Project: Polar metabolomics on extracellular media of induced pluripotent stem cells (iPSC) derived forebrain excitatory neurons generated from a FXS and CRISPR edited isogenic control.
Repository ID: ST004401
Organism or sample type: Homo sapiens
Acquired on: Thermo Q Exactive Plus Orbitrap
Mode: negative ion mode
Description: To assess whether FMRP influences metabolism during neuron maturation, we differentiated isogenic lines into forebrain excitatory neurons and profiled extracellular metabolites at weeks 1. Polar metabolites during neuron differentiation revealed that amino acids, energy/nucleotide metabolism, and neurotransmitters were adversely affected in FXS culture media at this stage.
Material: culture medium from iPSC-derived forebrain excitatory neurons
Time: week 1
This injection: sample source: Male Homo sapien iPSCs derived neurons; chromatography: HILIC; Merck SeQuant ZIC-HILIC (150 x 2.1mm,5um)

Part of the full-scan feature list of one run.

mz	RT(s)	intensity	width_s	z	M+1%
797.183	146	4.6e5	6	1	30
129.055	149	2.5e7	9	1	7
285.126	149	9.2e5	5	1	15
186.113	149	2.9e5	6	-	-
120.900	150	1.7e6	4	-	-
115.075	150	1.5e6	7	-	-
213.963	150	5.8e5	10	-	-
116.927	150	3.1e5	53	-	-
486.140	150	5.4e5	6	1	20
160.896	153	2.7e6	7	1	3
116.024	153	3.8e5	138	-	-
116.906	154	8.9e6	13	1	1
132.056	154	3.4e6	32	-	-
120.900	154	3.0e6	10	-	-
136.051	154	1.0e6	39	-	-
164.890	154	9.5e5	13	-	-
107.043	154	8.1e5	146	-	-
93.008	154	5.9e5	54	-	-
210.078	154	3.9e5	181	-	-
122.897	154	3.7e5	13	-	-
135.044	157	1.5e6	22	1	9
82.028	157	9.5e5	7	-	-
80.964	157	4.6e5	14	-	-
420.069	159	3.6e5	56	-	-
398.087	160	2.7e7	46	1	16
797.183	160	1.4e6	39	-	-
180.033	160	3.0e5	23	-	-
166.053	161	9.1e5	42	-	-
798.186	163	5.3e5	40	1	25
498.013	163	4.3e5	47	1	28
92.024	173	1.1e6	47	-	-
87.044	174	7.0e5	13	-	-
115.039	176	1.5e6	20	1	6
222.099	180	8.7e5	16	1	9
194.104	180	6.2e5	17	1	11
101.060	186	4.7e5	65	-	-
106.040	187	1.3e7	19	-	-
109.039	187	2.5e6	40	-	-
82.028	187	9.9e5	29	1	5
93.033	187	5.6e5	60	-	-
